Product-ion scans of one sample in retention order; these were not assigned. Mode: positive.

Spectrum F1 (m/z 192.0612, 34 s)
minor [5-20%]:
100.0239, 105.0028, 110.0082, 146.0292, 151.0346
dominant [50-100%]:
128.0187

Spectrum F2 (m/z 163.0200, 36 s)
minor [5-20%]:
80.9478, 84.9595, 103.9741, 145.0005, 149.0076
dominant [50-100%]:
121.9846, 139.9951

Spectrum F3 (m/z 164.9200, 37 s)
trace [0-5%]:
82.0135, 83.0142, 118.0345, 119.0186, 124.0410, 142.0344, 142.0513, 147.0911
minor [5-20%]:
100.0240, 101.0248, 119.0355
dominant [50-100%]:
164.9200

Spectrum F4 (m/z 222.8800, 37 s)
trace [0-5%]:
96.9214, 187.1223
minor [5-20%]:
205.0963
major [20-50%]:
205.1328
dominant [50-100%]:
164.9201

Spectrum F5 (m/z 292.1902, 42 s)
trace [0-5%]:
82.9448, 164.9197, 260.1630, 274.1066, 274.1440, 274.1842
major [20-50%]:
80.9478
dominant [50-100%]:
292.1895

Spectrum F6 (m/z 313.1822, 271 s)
major [20-50%]:
81.0698, 105.0697, 107.0853, 109.0645, 119.0853, 133.1009, 135.0800, 145.1009, 161.0959, 189.0907, 203.1062, 205.1219, 207.1009, 231.1013, 231.1373, 277.1069, 295.1133, 296.1520
dominant [50-100%]:
249.1120, 249.1486, 277.1433, 313.1866

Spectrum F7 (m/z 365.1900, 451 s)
minor [5-20%]:
81.0700, 93.0695, 109.0646, 119.0851, 123.0804, 145.1011, 159.1167, 173.1322, 287.1631, 311.1626
major [20-50%]:
95.0853, 107.0854, 121.1010, 133.1008, 283.1682, 301.1786, 319.1893, 329.1730, 330.1757, 347.1841, 348.1877
dominant [50-100%]:
365.1928

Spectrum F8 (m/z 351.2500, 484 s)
minor [5-20%]:
81.0698, 93.0697, 95.0852, 105.0698, 107.0852, 109.1010, 119.0853, 121.1007, 133.1009, 135.0798, 145.1010, 147.1166, 149.0956, 159.1164, 287.1632, 287.1992, 305.2098, 315.1573, 315.1945, 333.1678, 333.2048
dominant [50-100%]:
351.2503

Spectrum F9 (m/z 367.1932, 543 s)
major [20-50%]:
93.0696, 95.0488, 95.0852, 97.0646, 105.0697, 107.0851, 109.1010, 119.0854, 121.0643, 121.1007, 131.0848, 133.0644, 133.1007, 145.1008, 147.1163, 157.1005, 159.1159, 171.1164, 251.0471, 332.1921
dominant [50-100%]:
81.0698, 367.1911

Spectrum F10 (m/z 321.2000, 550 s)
major [20-50%]:
81.0698, 93.0695, 95.0852, 105.0696, 107.0852, 109.0646, 109.1007, 119.0851, 121.1008, 131.0851, 133.1008, 145.1008, 147.1164, 151.1115, 157.1011, 159.1163, 173.1319, 257.1896, 285.1134, 285.1835, 303.1936
dominant [50-100%]:
321.2032

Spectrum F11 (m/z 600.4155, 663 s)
major [20-50%]:
163.1109, 171.1166, 197.1317, 203.1425, 365.2470
dominant [50-100%]:
81.0697, 93.0695, 95.0854, 105.0695, 107.0852, 109.1011, 119.0853, 121.1008, 133.1007, 143.0851, 145.1007, 157.1009, 159.1164, 165.0903, 221.1528, 303.1940, 352.2385
